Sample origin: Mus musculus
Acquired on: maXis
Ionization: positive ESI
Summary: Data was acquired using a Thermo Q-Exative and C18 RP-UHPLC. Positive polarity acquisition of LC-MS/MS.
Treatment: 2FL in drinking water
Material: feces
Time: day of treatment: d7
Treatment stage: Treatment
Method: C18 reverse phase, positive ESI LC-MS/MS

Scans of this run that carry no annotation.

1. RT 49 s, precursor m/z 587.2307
301.1257: 999
302.1283: 119
309.0938: 153

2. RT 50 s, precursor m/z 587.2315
301.1263: 999
302.1287: 123
309.0941: 167

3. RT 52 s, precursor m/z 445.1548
85.0293: 75
107.0501: 96
127.0387: 76
158.9967: 343
168.0534: 213
177.0058: 136
177.0598: 121
215.0589: 132
219.0168: 85
240.0748: 201
317.0902: 368
318.0938: 78
325.0595: 125
335.1014: 999
336.1028: 120
343.0701: 108
423.1315: 344
424.1352: 88

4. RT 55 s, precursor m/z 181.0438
79.0561: 66
84.9595: 80
97.0294: 236
97.9685: 185
98.9754: 889
99.9806: 105
107.0489: 999
108.0509: 145
110.9747: 305
112.0177: 64
113.9668: 66
116.9879: 111
124.9905: 130
128.9842: 237
144.9962: 95
152.9860: 111
163.0054: 284
170.9933: 70

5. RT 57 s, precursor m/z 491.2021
144.0807: 52
146.0597: 219
159.0913: 44
188.0704: 999
189.0735: 95
205.0964: 158

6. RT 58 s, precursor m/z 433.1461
97.0301: 106
155.0288: 109
158.9954: 117
175.0372: 419
178.9802: 106
188.0692: 181
205.0277: 111
219.0204: 201
236.0627: 108
249.0390: 117
268.0226: 120
301.1217: 108
307.0530: 140
335.0938: 118
343.0634: 130
399.1195: 107
431.1983: 334
433.1454: 999

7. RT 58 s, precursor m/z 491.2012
107.0509: 41
144.0795: 55
146.0600: 203
170.0591: 49
188.0705: 999
189.0747: 178
205.0961: 268
301.1234: 84

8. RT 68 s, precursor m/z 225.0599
84.9600: 184
98.9755: 304
107.0490: 999
110.9752: 292
119.0476: 138
122.0280: 150
123.0416: 176
124.9931: 209
135.0409: 244
138.9639: 361
146.9914: 180
148.9938: 144
152.9863: 175
156.9738: 184
163.0018: 152
174.9876: 248
184.9641: 400
202.9786: 309

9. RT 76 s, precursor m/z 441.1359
85.0304: 79
140.0669: 98
148.9905: 113
166.9973: 108
209.0109: 83
227.0288: 168
230.0446: 81
239.0885: 90
277.0122: 99
277.0470: 106
282.0260: 81
317.0874: 214
336.0728: 81
344.0915: 85
364.0838: 209
365.0886: 122
390.1583: 82
441.1360: 999

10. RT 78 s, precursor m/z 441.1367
98.9743: 101
178.0546: 85
183.0685: 115
185.0152: 119
251.0631: 87
273.0905: 87
292.1758: 85
293.0180: 94
302.0292: 107
309.0937: 101
310.0977: 82
310.1852: 87
317.0808: 133
317.9818: 83
318.0900: 116
345.1580: 88
364.0802: 182
441.1362: 999

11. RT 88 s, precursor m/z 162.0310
84.8912: 86
89.0397: 218
105.0336: 94
105.0566: 133
108.0473: 103
115.0434: 294
116.0497: 999
116.9291: 121
117.0340: 200
117.0547: 106
119.0662: 89
128.0230: 188
133.0539: 182
134.0577: 107
143.0337: 280
144.0445: 270
146.0597: 162
152.9539: 101

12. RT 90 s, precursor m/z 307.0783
107.0486: 532
119.0489: 259
137.1047: 245
147.0440: 478
162.0537: 606
193.0473: 223
202.0134: 231
208.0598: 289
220.0295: 233
238.0364: 219
242.0301: 211
246.0043: 999
254.0287: 331
256.0536: 277
260.0011: 299
264.0181: 491
282.0261: 323
300.0362: 512

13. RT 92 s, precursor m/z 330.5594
134.0594: 93
144.0459: 54
162.0546: 999
163.0576: 85
184.0061: 66
202.0162: 139
206.0108: 58
208.0587: 129
218.0108: 93
220.0280: 177
224.0205: 88
236.0224: 125
238.0382: 53
246.0063: 169
254.0319: 78
256.0470: 55
264.0172: 211
282.0271: 296

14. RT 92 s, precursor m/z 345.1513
86.0966: 164
110.0701: 164
138.0407: 125
162.0548: 201
193.0427: 140
230.0417: 244
247.9920: 257
263.9895: 178
264.0163: 131
281.0888: 138
282.0032: 329
284.0172: 162
300.0084: 288
301.0129: 201
301.9998: 131
328.0056: 356
330.0047: 128
345.1497: 999

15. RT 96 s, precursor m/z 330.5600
134.0603: 60
144.0448: 75
162.0547: 999
163.0580: 84
192.0328: 77
200.0015: 51
202.0173: 156
206.0118: 99
208.0594: 60
220.0281: 134
224.0220: 109
236.0240: 60
238.0379: 104
246.0066: 141
254.0320: 52
256.0491: 74
264.0170: 270
282.0281: 211

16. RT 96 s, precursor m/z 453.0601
162.0535: 298
202.0162: 104
215.9925: 68
220.0298: 72
230.0399: 114
236.0224: 66
238.0381: 121
246.0063: 583
254.0304: 63
256.0507: 92
264.0167: 795
265.0197: 99
273.0223: 218
282.0279: 999
283.0307: 92
300.0382: 71
411.0802: 72
453.0612: 143

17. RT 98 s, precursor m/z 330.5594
144.0453: 84
162.0547: 999
163.0579: 94
174.0213: 55
184.0049: 56
200.0018: 68
202.0174: 170
206.0116: 81
220.0274: 144
224.0236: 78
238.0385: 124
246.0058: 224
254.0324: 58
256.0497: 114
264.0175: 257
282.0275: 326
283.0310: 52
300.0374: 48

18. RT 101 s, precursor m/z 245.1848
116.0498: 98
134.0591: 104
144.0448: 188
162.0547: 999
163.0569: 118
174.0235: 81
184.0072: 131
190.0194: 77
192.0303: 75
200.0027: 82
202.0177: 138
206.0120: 177
210.0421: 69
218.0092: 102
220.0276: 200
224.0212: 109
236.0203: 67
238.0379: 195

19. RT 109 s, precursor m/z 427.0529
98.9755: 337
110.9762: 261
143.0012: 233
158.9980: 192
161.0111: 103
170.9957: 178
201.0068: 356
219.0164: 999
221.0186: 132
237.0227: 359
255.0180: 248
273.0247: 238
315.0210: 141
359.2452: 105
359.9765: 131
365.1206: 123
381.0443: 241
399.0586: 132

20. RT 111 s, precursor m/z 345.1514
85.0270: 65
86.0960: 57
98.0332: 68
108.0473: 66
117.0345: 119
135.0454: 150
145.0279: 255
155.1173: 75
161.0037: 65
163.0384: 999
164.0416: 261
181.0511: 127
200.1413: 61
264.0149: 62
279.9535: 59
300.0176: 83
327.9953: 59
345.1493: 149

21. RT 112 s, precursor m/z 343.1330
89.0370: 69
123.0756: 60
135.0426: 453
136.0486: 82
141.0985: 84
145.0275: 212
148.9853: 63
163.0386: 999
164.0427: 99
179.0316: 355
180.0324: 64
181.0484: 295
244.0105: 56
264.0648: 60
282.0737: 106
292.0600: 68
328.0065: 86
331.2142: 73

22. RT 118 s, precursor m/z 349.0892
92.0284: 191
112.0508: 432
128.9848: 371
148.0460: 310
157.0991: 169
185.0401: 999
185.0765: 171
187.0353: 569
201.0068: 223
202.9982: 274
209.0962: 160
221.0047: 180
223.0537: 162
243.0218: 245
265.9079: 182
268.7552: 169
293.0605: 220
349.0851: 596

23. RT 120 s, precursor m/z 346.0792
98.9739: 316
119.0480: 188
128.9836: 117
140.9839: 101
147.0438: 999
148.0457: 167
158.9949: 107
164.0422: 117
166.0606: 98
185.0405: 300
197.0908: 97
201.0049: 175
219.0176: 404
221.0093: 134
237.0286: 129
257.0311: 281
282.0026: 121
317.0396: 98

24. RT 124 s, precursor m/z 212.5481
84.9590: 98
91.0537: 267
98.9753: 999
102.9632: 98
105.0371: 123
116.9848: 251
119.0479: 430
120.0521: 142
138.0430: 100
142.9939: 100
144.9562: 153
146.9383: 97
147.0430: 644
153.0589: 96
160.1788: 102
160.9874: 230
197.0127: 97
209.0041: 98

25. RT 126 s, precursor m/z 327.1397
91.0574: 52
116.0713: 71
119.0483: 182
120.0516: 54
123.0471: 54
136.9218: 45
146.0577: 55
147.0437: 999
148.0459: 198
165.0539: 344
166.0537: 50
170.0559: 48
176.0733: 52
177.0413: 44
187.1445: 60
255.0255: 68
280.1616: 74
327.1406: 392

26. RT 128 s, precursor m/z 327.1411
71.0381: 64
86.0988: 55
91.0556: 82
116.0731: 77
119.0491: 235
120.0560: 66
138.9671: 57
147.0438: 999
148.0459: 63
152.1625: 60
158.0473: 69
165.0255: 54
165.0532: 336
166.0541: 71
167.0067: 74
272.9001: 65
280.1706: 72
327.1402: 740

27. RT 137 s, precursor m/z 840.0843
161.0934: 55
219.0621: 966
220.0642: 127
237.0701: 57
295.1078: 60
301.6908: 64
350.1026: 60
358.9060: 57
431.1027: 83
464.1552: 60
481.0797: 58
508.4307: 57
546.0192: 55
608.0729: 76
642.0406: 61
644.0085: 999
645.0092: 123
735.4210: 59

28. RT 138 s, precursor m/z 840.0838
115.0401: 63
154.0863: 60
169.1421: 63
181.0944: 66
187.0848: 67
193.0815: 62
204.0816: 60
219.0620: 887
221.1133: 60
367.9867: 67
395.1316: 86
434.5109: 63
510.8635: 62
530.6832: 73
563.4274: 67
644.0085: 999
645.0101: 134
646.0179: 92

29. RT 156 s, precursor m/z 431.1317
84.0805: 50
116.0695: 51
138.0561: 46
139.0362: 53
146.0597: 71
165.0173: 224
173.0857: 45
175.0360: 999
179.0320: 56
191.0676: 44
195.0292: 66
201.0537: 48
214.0451: 74
248.0243: 70
266.0302: 95
317.0680: 73
401.1173: 103
431.1307: 356

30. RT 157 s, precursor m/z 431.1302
107.0501: 55
129.1014: 55
139.0377: 54
147.0429: 56
165.0188: 249
175.0349: 999
176.0386: 183
177.1064: 54
179.0313: 59
201.0531: 117
236.0652: 58
241.0601: 72
253.0802: 56
295.0944: 52
299.0502: 65
317.0650: 131
401.1211: 104
431.1297: 415

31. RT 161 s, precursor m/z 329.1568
84.0823: 69
107.0525: 145
110.0705: 76
112.1112: 84
116.0680: 82
119.0488: 136
120.0810: 101
128.1035: 95
136.0746: 178
149.0954: 115
164.0912: 176
167.1149: 86
196.0801: 87
220.0238: 68
238.0508: 82
255.1431: 67
288.1216: 65
329.1555: 999

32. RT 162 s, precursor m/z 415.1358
86.0970: 245
107.0518: 190
110.0694: 164
137.0581: 228
162.0525: 218
176.1130: 166
192.0705: 173
204.0609: 184
212.1457: 207
253.0768: 188
272.1127: 173
303.1025: 282
325.0787: 194
329.1025: 207
341.0635: 203
385.1209: 182
412.1917: 167
415.1369: 999

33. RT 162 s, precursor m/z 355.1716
86.0962: 202
103.0299: 143
107.0526: 212
110.0694: 191
143.1176: 214
146.0578: 170
152.0683: 160
177.0522: 166
203.0547: 263
248.0194: 234
267.0801: 191
270.0701: 158
288.2093: 201
297.1160: 196
309.1267: 156
310.0455: 171
311.1491: 156
355.1721: 999

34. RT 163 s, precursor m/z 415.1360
110.0742: 260
129.1005: 255
131.0818: 138
137.0582: 146
141.1028: 158
149.0643: 161
151.0384: 161
158.9961: 149
184.0547: 125
232.0572: 138
256.0577: 152
296.1575: 148
303.1307: 130
323.0491: 130
368.1089: 155
396.1740: 139
399.1631: 125
415.1354: 999

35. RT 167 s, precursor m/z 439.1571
107.0474: 253
116.0700: 144
120.0816: 260
130.0624: 147
144.0793: 192
153.0645: 163
164.1043: 163
198.0936: 290
213.1162: 142
228.0980: 166
260.0592: 152
264.1219: 165
311.1722: 231
312.1817: 155
357.1827: 370
358.1807: 196
361.2082: 442
439.1557: 999

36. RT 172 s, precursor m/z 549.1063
136.0735: 93
147.0444: 999
148.0471: 113
203.0001: 492
221.0125: 459
239.0212: 459
257.0324: 773
321.0201: 97
327.1252: 97
365.0110: 131
366.0134: 143
367.0412: 114
383.0241: 191
385.0513: 215
385.0836: 146
401.0816: 116
403.0693: 377
547.1765: 109

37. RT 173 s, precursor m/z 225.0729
91.0553: 344
119.0492: 575
147.0440: 999
148.0477: 169
159.0115: 110
175.0049: 87
187.0054: 80
188.9850: 174
191.0010: 93
193.0148: 75
203.0023: 159
205.0158: 129
206.9942: 99
209.0124: 58
211.0316: 58
221.0102: 203
222.0164: 65
223.0269: 63

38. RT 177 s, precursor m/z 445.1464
107.0487: 303
110.0704: 308
116.0703: 201
129.1026: 205
135.0825: 182
143.1183: 178
147.0411: 339
149.0071: 172
151.0758: 198
169.0956: 209
235.0899: 172
273.1024: 225
307.1494: 196
361.1506: 190
390.0500: 182
397.1479: 185
443.2213: 186
445.1421: 999

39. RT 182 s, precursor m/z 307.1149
107.0528: 223
147.0452: 271
149.0593: 197
164.1101: 163
185.1321: 146
192.0806: 147
202.0854: 181
217.0456: 225
219.1124: 160
221.0117: 159
221.0450: 145
232.0702: 999
239.0574: 267
257.0320: 280
257.0614: 163
257.1042: 163
289.1137: 204
307.1186: 340

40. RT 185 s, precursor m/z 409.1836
86.0986: 70
105.0692: 65
110.0719: 80
120.0800: 67
136.0735: 77
147.0443: 70
147.0833: 65
158.0949: 77
164.0676: 67
171.1132: 85
173.1318: 66
201.1264: 78
203.0487: 101
203.0678: 84
229.1194: 85
278.1674: 98
407.2238: 123
409.1824: 999

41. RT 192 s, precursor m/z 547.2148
120.0830: 19
129.1006: 23
137.0576: 22
159.0415: 64
174.1136: 14
185.0391: 25
188.0710: 15
205.0493: 16
206.1160: 22
215.1364: 33
257.0907: 15
258.1383: 17
384.1525: 25
385.1594: 114
386.1637: 25
464.2649: 13
545.1990: 117
547.2136: 999

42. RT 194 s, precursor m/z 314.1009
84.0836: 420
98.9741: 786
105.0017: 312
107.0522: 615
120.0802: 999
133.0636: 246
134.0571: 253
143.0051: 251
152.9837: 273
156.0898: 251
165.0194: 570
199.1140: 253
207.0669: 251
227.1008: 291
237.0246: 240
245.1204: 373
283.0683: 291
301.0733: 296

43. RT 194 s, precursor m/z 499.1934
107.0491: 184
204.0865: 84
216.0872: 879
217.0896: 173
225.1591: 58
230.1024: 86
240.0879: 201
246.0973: 69
258.0985: 53
272.1144: 54
300.1080: 999
301.1113: 169
333.1278: 66
361.1223: 129
375.1398: 120
393.1512: 680
394.1527: 128
499.1918: 73

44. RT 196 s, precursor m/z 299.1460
103.0574: 249
105.0329: 246
107.0481: 299
119.0500: 338
124.0742: 403
140.1043: 360
144.0577: 362
147.0401: 470
152.0633: 241
160.9897: 285
185.0076: 265
191.0838: 246
194.9951: 292
219.0760: 270
229.0707: 304
229.9979: 278
257.0715: 246
299.1434: 999

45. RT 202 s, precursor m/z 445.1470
84.0844: 57
86.0989: 55
98.0602: 61
107.0494: 114
156.0781: 58
163.0386: 67
179.0294: 59
187.1436: 64
189.0549: 78
213.0967: 65
215.1375: 58
226.0964: 53
250.0837: 92
268.1034: 118
281.0989: 99
287.0474: 64
349.0866: 80
445.1465: 999

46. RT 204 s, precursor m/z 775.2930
107.0488: 157
155.0873: 153
171.0763: 133
266.1186: 149
279.1341: 127
280.1331: 201
309.1135: 155
340.2161: 127
357.1667: 143
381.1056: 133
395.1615: 132
399.1405: 999
399.2715: 196
400.1440: 414
401.1552: 237
437.2116: 160
439.2352: 181
513.1744: 180

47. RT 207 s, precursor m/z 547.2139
98.9736: 18
131.0497: 20
137.0597: 48
146.0835: 15
158.9956: 15
200.0456: 22
225.1235: 15
251.1374: 16
252.0777: 17
263.0717: 15
273.0907: 26
282.0943: 18
285.1295: 203
286.1363: 29
404.1086: 16
419.1369: 17
545.1982: 33
547.2143: 999

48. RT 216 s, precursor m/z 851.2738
429.1151: 226
430.1189: 54
445.1475: 999
446.1495: 223
447.1585: 93

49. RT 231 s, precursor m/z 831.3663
407.1939: 999
408.1966: 222
409.1973: 40
447.1627: 103

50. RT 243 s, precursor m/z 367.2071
91.0582: 203
95.0835: 153
105.0338: 462
107.0506: 409
119.0856: 174
131.0464: 159
136.0722: 173
147.0432: 307
180.0950: 174
187.1145: 155
245.0225: 173
249.0218: 160
259.0444: 233
264.0566: 167
265.0804: 254
351.2134: 222
365.2550: 211
367.2083: 999

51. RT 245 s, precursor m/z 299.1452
91.0563: 999
98.9749: 372
105.0348: 224
107.0495: 356
112.9894: 328
130.9988: 220
140.9856: 333
143.0005: 300
149.0115: 233
160.9901: 362
175.0078: 725
185.0121: 357
193.0161: 658
197.0118: 357
203.0227: 480
211.0273: 662
215.0228: 264
279.0521: 282

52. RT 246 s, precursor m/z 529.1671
107.0472: 139
123.0446: 66
124.0721: 73
147.0438: 185
163.0751: 64
175.0844: 81
220.1299: 66
235.0900: 65
271.1163: 110
272.1276: 72
294.0228: 66
370.0678: 77
375.1553: 64
395.2008: 87
397.1396: 77
421.2045: 134
422.2191: 78
529.1658: 999

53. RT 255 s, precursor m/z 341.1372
95.0486: 342
109.0635: 277
137.0593: 999
145.0273: 687
177.0527: 987
187.0751: 483
202.0756: 353
203.0862: 310
227.0667: 273
239.0687: 280
241.0855: 275
245.0468: 350
255.0652: 335
263.0583: 300
270.0861: 284
281.0682: 362
291.1001: 282
293.0830: 376

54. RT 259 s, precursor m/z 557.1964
105.0336: 262
107.0479: 250
107.0823: 159
116.0693: 156
131.0497: 160
131.0731: 162
140.0702: 154
159.0860: 167
190.1231: 253
263.1380: 154
271.1624: 150
295.1571: 175
303.2053: 159
331.1992: 172
353.2208: 157
430.1040: 185
554.1750: 170
557.1951: 999

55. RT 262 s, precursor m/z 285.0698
91.0564: 254
98.9753: 450
105.0016: 262
105.0339: 999
107.0499: 852
110.9735: 266
148.9901: 239
151.0071: 355
160.9890: 608
167.0394: 254
169.0170: 406
170.9990: 197
175.0744: 284
178.9994: 839
187.0274: 497
197.0108: 307
219.0145: 233
223.0269: 253

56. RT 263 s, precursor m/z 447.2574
105.0344: 57
134.0276: 45
137.0583: 57
159.1166: 44
247.0898: 46
277.0897: 42
317.1951: 50
333.1758: 54
351.1852: 64
375.2347: 999
376.2387: 171
377.2380: 43
429.2110: 41
447.2585: 603

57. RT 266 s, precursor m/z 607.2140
105.0343: 44
137.0567: 44
147.0430: 63
180.1019: 311
191.0800: 41
267.0923: 42
271.1225: 71
303.1701: 122
395.1093: 58
395.1922: 67
410.1305: 599
411.1360: 163
412.1371: 49
446.2191: 42
562.2843: 48
589.2613: 47
605.2549: 346
607.2137: 999

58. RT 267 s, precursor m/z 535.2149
110.0714: 94
116.0765: 97
130.0866: 157
137.0574: 101
147.0439: 172
187.1294: 104
221.0511: 93
235.0950: 98
273.1031: 127
281.1306: 102
296.1024: 106
303.2051: 92
389.1550: 137
413.1795: 97
463.2801: 129
465.2440: 165
532.3416: 100
535.2143: 999

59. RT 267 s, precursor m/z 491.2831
105.0335: 67
107.0472: 39
121.1028: 34
123.0453: 37
145.0998: 44
265.0665: 45
295.1215: 33
351.1808: 120
367.1339: 54
368.1322: 34
369.1952: 47
407.2456: 35
419.2609: 725
420.2657: 204
421.2664: 50
429.2419: 37
441.2122: 33
491.2821: 999

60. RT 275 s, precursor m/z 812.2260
105.0336: 999
107.0494: 328
127.0377: 247
231.0638: 160
249.0751: 219
267.0851: 704
303.0161: 163
305.0320: 177
321.0262: 348
323.0419: 150
339.0369: 113
411.0733: 292
429.0840: 648
430.0870: 158
447.0948: 321
448.0966: 140
539.1218: 330
540.1252: 120
